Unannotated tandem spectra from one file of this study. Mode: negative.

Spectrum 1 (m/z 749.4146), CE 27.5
strong (>30%): 80.9639 749.4149
medium (5-30%): 71.0125 78.9846 79.9560 94.9796 148.9906 152.9855 164.9854 225.0069

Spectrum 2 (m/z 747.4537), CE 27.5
strong (>30%): 209.1177 255.2327 715.4272 747.4537
medium (5-30%): 59.0125 71.0126 75.0074 85.0282 113.0233 716.4312

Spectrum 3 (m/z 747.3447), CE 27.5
strong (>30%): 88.9868
medium (5-30%): 60.9918 89.0231

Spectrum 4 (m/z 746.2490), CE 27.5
strong (>30%): 120.0114
medium (5-30%): 149.0232 150.0312 165.0548 195.0655 521.2022 533.2021
weak (<5%): 122.0362 699.2664

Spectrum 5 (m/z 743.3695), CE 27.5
strong (>30%): 88.9867
medium (5-30%): 60.9918 89.0231

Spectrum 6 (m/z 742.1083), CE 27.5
strong (>30%): 204.0660 284.0234
medium (5-30%): 116.0494 142.0653 158.0602 186.0552 210.0225 222.0227 285.0256
weak (<5%): 79.9560

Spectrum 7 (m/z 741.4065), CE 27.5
strong (>30%): 169.1225 741.4070
medium (5-30%): 59.0125 61.9870 71.0125 151.1118 197.1177 211.1338 213.1132 309.2081

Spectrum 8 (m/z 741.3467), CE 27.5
strong (>30%): 209.1176
medium (5-30%): 61.9870 210.1214 227.1284 253.0927 445.2080 741.3444

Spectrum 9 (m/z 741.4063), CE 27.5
strong (>30%): 169.1225 741.4063
medium (5-30%): 59.0125 61.9871 71.0125 151.1118 197.1174 211.1339 213.1125 309.2071

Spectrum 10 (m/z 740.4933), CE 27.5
strong (>30%): 61.9870
medium (5-30%): 680.5053

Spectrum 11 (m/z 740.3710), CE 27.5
strong (>30%): 61.9870
medium (5-30%): 211.1334 212.1367
weak (<5%): 209.1176 309.2068

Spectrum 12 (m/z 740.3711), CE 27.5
strong (>30%): 61.9870
medium (5-30%): 211.1333

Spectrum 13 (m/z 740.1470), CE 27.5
strong (>30%): 61.9870
weak (<5%): 211.1336 293.2125

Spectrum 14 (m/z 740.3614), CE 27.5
strong (>30%): 277.2171 297.1132
medium (5-30%): 71.0126 171.1019 193.0501 201.1126 209.1178 253.1230 278.2207 298.1166

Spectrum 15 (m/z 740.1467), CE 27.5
strong (>30%): 61.9870 271.0247 300.0273 531.1142 677.1505
medium (5-30%): 243.0296 255.0295 301.0311 532.1178 678.1547

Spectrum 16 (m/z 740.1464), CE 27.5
strong (>30%): 61.9870
weak (<5%): 300.0273 677.1498

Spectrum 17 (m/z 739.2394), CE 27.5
strong (>30%): 167.0704 209.1176 211.1333 293.2121 297.1129 565.2229
medium (5-30%): 61.9870 99.0803 253.0927 309.2069

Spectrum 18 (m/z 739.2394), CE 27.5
strong (>30%): 61.9870 167.0705 209.1176 297.1131 565.2230
medium (5-30%): 96.9589 99.0803 211.1333 275.2014 293.2122

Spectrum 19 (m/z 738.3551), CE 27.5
strong (>30%): 61.9870

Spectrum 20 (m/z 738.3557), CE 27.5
strong (>30%): 61.9870
medium (5-30%): 209.1178
weak (<5%): 293.2122

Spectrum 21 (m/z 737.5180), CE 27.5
strong (>30%): 677.4965
medium (5-30%): 59.0125 83.0489 225.1604 451.3286 678.4996
weak (<5%): 81.0332

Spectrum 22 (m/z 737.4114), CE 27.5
strong (>30%): 197.1175 277.2170 737.4110
medium (5-30%): 59.0124 71.0125 179.1068
weak (<5%): 69.0331 101.0232 169.1224 278.2205

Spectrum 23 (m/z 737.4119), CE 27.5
strong (>30%): 183.1383 211.1333 291.1967 737.4113
medium (5-30%): 59.0125 111.0804 165.1275 209.1176 253.0930 307.1914

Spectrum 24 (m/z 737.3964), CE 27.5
strong (>30%): 61.9870 209.1177
medium (5-30%): 80.9640 227.1284

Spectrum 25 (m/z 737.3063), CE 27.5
strong (>30%): 61.9870 80.9639 225.0068 737.3054
medium (5-30%): 71.0125 79.9560 94.9796 152.9854 164.9854 183.1382

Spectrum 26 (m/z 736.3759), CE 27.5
strong (>30%): 61.9870

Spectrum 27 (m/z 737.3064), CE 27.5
strong (>30%): 80.9639 737.3054
medium (5-30%): 61.9870 71.0126 79.9560 94.9796 96.9588 164.9855 209.1177 225.0070

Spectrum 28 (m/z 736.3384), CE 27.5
strong (>30%): 61.9870

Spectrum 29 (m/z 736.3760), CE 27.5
strong (>30%): 61.9870

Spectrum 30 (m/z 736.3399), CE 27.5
strong (>30%): 61.9870

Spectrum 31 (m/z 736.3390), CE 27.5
strong (>30%): 61.9870

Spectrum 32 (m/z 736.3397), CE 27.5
strong (>30%): 61.9870

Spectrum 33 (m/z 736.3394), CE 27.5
strong (>30%): 61.9870

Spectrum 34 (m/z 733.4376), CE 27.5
strong (>30%): 201.1125 209.1177 255.2326 715.4269 733.4373
medium (5-30%): 59.0124 71.0125 75.0074 85.0282 113.0233

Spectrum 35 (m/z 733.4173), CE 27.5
strong (>30%): 223.1335 291.1966
medium (5-30%): 59.0125 111.0804 195.1385 205.1228 224.1369 253.0927 292.1998 459.2237

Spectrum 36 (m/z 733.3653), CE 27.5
strong (>30%): 211.1333
medium (5-30%): 59.0125 71.0125 183.1383 207.1020 209.1176 212.1368 225.1125 447.2231
weak (<5%): 253.0922

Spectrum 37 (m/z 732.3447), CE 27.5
strong (>30%): 61.9870

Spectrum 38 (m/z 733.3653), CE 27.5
strong (>30%): 209.1178
medium (5-30%): 61.9870 125.0235 169.0132 210.1208 227.1282 253.0926 316.0221 339.0118 673.1181

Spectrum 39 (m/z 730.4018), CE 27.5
strong (>30%): 61.9870

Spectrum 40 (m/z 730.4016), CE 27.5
strong (>30%): 61.9870

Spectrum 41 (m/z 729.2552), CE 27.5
strong (>30%): 134.0363 175.0392 178.0264 193.0498 729.2546
medium (5-30%): 135.0446 149.0598 160.0157 179.0341 357.1342

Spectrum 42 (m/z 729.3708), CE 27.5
strong (>30%): 201.1126 209.1175 223.1335 253.0923 309.2069
medium (5-30%): 71.0124 183.1386 197.1175 211.1339 227.1283

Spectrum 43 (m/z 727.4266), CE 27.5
strong (>30%): 171.1018 277.2171
medium (5-30%): 59.0125 209.1179 253.0928
weak (<5%): 172.1052 278.2211

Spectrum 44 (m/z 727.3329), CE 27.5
strong (>30%): 61.9870 125.0234 209.1177 375.2747 376.2782
medium (5-30%): 116.9271 161.0232 201.1129 227.1282 727.3279

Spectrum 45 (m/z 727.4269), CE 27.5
strong (>30%): 171.1017 277.2170
medium (5-30%): 59.0125 209.1177 253.0925 278.2203 281.2483

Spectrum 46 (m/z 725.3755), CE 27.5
strong (>30%): 197.1176 223.1334
medium (5-30%): 59.0125 169.1225 195.1384 205.1226 253.0927 291.1965 309.2072 459.2235

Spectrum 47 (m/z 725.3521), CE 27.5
strong (>30%): 211.1333 271.0246 287.0196 315.0145 316.0218 463.0667 547.1084
medium (5-30%): 209.1176 259.0242 546.1012

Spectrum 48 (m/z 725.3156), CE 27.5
strong (>30%): 61.9870 207.1020 209.1176 225.1126
medium (5-30%): 71.0125 109.0647 163.1120 227.1283 253.0930 316.0215

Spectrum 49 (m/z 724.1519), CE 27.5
strong (>30%): 61.9870
medium (5-30%): 255.0296 284.0325 661.1565

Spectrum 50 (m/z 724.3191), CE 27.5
strong (>30%): 61.9870 125.0234 373.2593
medium (5-30%): 57.0332 161.0235 169.0134 209.1176 287.0561 374.2623
weak (<5%): 171.1020

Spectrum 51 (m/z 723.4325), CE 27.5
strong (>30%): 209.1177 211.1333 277.2170 293.2122
medium (5-30%): 59.0125 101.0232 183.1382 212.1368 227.1283 253.0926

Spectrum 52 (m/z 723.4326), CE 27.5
strong (>30%): 209.1178 277.2172
medium (5-30%): 210.1211 227.1285 253.0927 278.2206
weak (<5%): 59.0125 83.0490

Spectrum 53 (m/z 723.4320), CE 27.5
strong (>30%): 209.1175 277.2169
medium (5-30%): 210.1209 227.1283 253.0924
weak (<5%): 83.0489 278.2206

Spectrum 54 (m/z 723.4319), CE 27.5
strong (>30%): 209.1175 277.2169
medium (5-30%): 59.0125 227.1281 235.0818 253.0923 278.2203
weak (<5%): 71.0125 83.0489 210.1210

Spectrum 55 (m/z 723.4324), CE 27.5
strong (>30%): 209.1176 211.1333 277.2170 293.2120
medium (5-30%): 59.0125 183.1383 210.1215 227.1283 253.0925 275.2013

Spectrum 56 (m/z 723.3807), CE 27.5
strong (>30%): 61.9870 125.0235 209.1177 373.2595
medium (5-30%): 161.0236 169.0137 201.1126 210.1211 227.1285 253.0934

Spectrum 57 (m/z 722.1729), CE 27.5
strong (>30%): 61.9870
medium (5-30%): 125.0235 161.0236
weak (<5%): 287.0561

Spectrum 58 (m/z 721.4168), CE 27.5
strong (>30%): 211.1333 291.1965
medium (5-30%): 111.0804 183.1383 207.1018 212.1367 225.1127 253.0926 277.2170 292.2001

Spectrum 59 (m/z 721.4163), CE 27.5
strong (>30%): 211.1332 291.1963
medium (5-30%): 59.0124 207.1018 212.1364 225.1127 235.0819 253.0924 277.2170 292.2001

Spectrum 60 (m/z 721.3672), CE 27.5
strong (>30%): 61.9870 71.0125 209.1176
medium (5-30%): 163.1118 171.1016 207.1019 225.1126 227.1278 689.3353
weak (<5%): 80.9639

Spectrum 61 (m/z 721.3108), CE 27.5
strong (>30%): 61.9870 80.9639 721.3104
medium (5-30%): 71.0125 78.9846 79.9560 94.9796 152.9854 164.9853 225.0069

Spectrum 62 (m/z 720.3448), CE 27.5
strong (>30%): 61.9870

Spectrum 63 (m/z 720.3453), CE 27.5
strong (>30%): 61.9870

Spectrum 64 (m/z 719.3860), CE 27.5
strong (>30%): 61.9870 209.1177 273.1707
medium (5-30%): 210.1212 227.1284 253.0927 274.1744
weak (<5%): 83.0490

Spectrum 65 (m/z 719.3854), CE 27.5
strong (>30%): 61.9870 197.1176 211.1333
medium (5-30%): 59.0125 227.1282 253.0926 255.0294 273.1705 284.0322 433.2081

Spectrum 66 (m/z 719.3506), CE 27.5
strong (>30%): 61.9870 197.1176 209.1177 687.3228
medium (5-30%): 59.0125 71.0125 179.1068 227.1281 688.3262 719.3563

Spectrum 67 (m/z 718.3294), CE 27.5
strong (>30%): 61.9870

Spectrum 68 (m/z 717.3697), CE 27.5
strong (>30%): 61.9870 209.1176 211.1334
medium (5-30%): 210.1214 212.1367 227.1290 253.0928 447.2243
weak (<5%): 59.0125 183.1386

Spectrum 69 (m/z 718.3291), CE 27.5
strong (>30%): 61.9870
medium (5-30%): 209.1176
weak (<5%): 273.1707

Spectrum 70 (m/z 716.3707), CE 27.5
strong (>30%): 61.9870

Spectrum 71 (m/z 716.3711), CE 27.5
strong (>30%): 61.9870

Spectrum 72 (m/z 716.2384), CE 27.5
strong (>30%): 120.0114

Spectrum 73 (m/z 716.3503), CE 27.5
strong (>30%): 61.9870

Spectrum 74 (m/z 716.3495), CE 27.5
strong (>30%): 61.9870

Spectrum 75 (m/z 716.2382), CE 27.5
strong (>30%): 120.0114

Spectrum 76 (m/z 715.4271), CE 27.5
strong (>30%): 255.2325 715.4271
medium (5-30%): 59.0125 71.0125 75.0075 85.0282 113.0232 197.1175 209.1177 227.1285

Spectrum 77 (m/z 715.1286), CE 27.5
strong (>30%): 117.0335 145.0285 339.0119
medium (5-30%): 151.0027 209.1179 316.0224 485.0714 569.0917 673.1165 715.1251

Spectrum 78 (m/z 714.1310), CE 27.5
strong (>30%): 271.0247 287.0198 316.0222 651.1359
medium (5-30%): 61.9870 259.0252 315.0129 317.0265 505.0990 652.1395

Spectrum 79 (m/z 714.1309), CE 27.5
strong (>30%): 271.0244 316.0222 651.1353
medium (5-30%): 61.9870 178.9977 270.0167 287.0194 317.0277 505.0981 652.1391

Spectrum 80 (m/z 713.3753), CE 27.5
strong (>30%): 211.1334 223.1334
medium (5-30%): 59.0125 61.9870 183.1385 195.1384 205.1224 253.0928 447.2236 459.2231

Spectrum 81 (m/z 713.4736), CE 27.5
strong (>30%): 96.9589 713.4736
medium (5-30%): 317.0298
weak (<5%): 151.0025 178.9978 191.0551 300.0271 593.1299 615.0991 677.4960

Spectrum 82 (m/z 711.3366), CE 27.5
strong (>30%): 61.9870 209.1175 211.1333 271.0250 300.0275
medium (5-30%): 59.0124 197.1173 227.1279 255.0304 711.3329

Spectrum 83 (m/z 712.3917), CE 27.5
strong (>30%): 61.9870

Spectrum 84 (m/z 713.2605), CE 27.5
strong (>30%): 134.0364 135.0444 713.2601
medium (5-30%): 133.0286 160.0157 161.0237 175.0392 179.0340 193.0499 201.1127

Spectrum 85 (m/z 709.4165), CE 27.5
strong (>30%): 59.0125 487.3423
medium (5-30%): 125.0233 488.3458
weak (<5%): 169.0134

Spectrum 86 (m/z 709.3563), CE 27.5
strong (>30%): 211.1332
medium (5-30%): 59.0125 71.0125 171.1015 183.1378 199.0966 207.1008 225.1123 253.0925 709.3562

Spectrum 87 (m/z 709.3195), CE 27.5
strong (>30%): 183.1385 211.1332 297.1126
medium (5-30%): 59.0124 61.9869 71.0124 193.0495 199.0974 209.1169 235.0818

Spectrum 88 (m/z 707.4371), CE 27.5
strong (>30%): 211.1333 277.2170
medium (5-30%): 183.1383 212.1367 253.0926 278.2202

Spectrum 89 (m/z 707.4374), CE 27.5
strong (>30%): 211.1334 277.2172
medium (5-30%): 183.1384 212.1371 253.0928 278.2204

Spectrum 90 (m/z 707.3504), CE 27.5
strong (>30%): 61.9870 71.0126 125.0233 169.0135 171.1017 209.1176 309.2072 415.1451
medium (5-30%): 59.0125 251.1649

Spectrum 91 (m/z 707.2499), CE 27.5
strong (>30%): 297.1132
medium (5-30%): 79.0176 149.0598 167.0706 193.0499 197.1177 209.0813 253.1229 291.1967 298.1165

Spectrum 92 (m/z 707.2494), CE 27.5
strong (>30%): 297.1129
medium (5-30%): 79.0176 149.0598 167.0704 193.0498 209.0811 253.1230 298.1162
weak (<5%): 57.0332

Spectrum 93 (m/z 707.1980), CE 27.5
strong (>30%): 125.0233 161.0234
medium (5-30%): 57.0332 105.0334 137.0233 223.0606 287.0559
weak (<5%): 83.0125 165.0547 269.0456

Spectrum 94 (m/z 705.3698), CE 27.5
strong (>30%): 183.1382 209.1177 673.3431
medium (5-30%): 61.9870 71.0125 83.0489 165.1275 227.1283 674.3466 705.3721

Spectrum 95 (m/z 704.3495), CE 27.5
strong (>30%): 61.9870

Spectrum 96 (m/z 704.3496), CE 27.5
strong (>30%): 61.9870

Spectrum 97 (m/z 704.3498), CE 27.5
strong (>30%): 61.9870

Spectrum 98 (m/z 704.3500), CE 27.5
strong (>30%): 61.9870

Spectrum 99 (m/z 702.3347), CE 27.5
strong (>30%): 61.9870

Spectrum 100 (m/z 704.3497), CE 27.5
strong (>30%): 61.9870

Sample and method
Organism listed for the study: Morella rubra
Instrument: Q Exactive
Title: Reference metabolome of Morella rubra, several tissues, redundant spectra removed
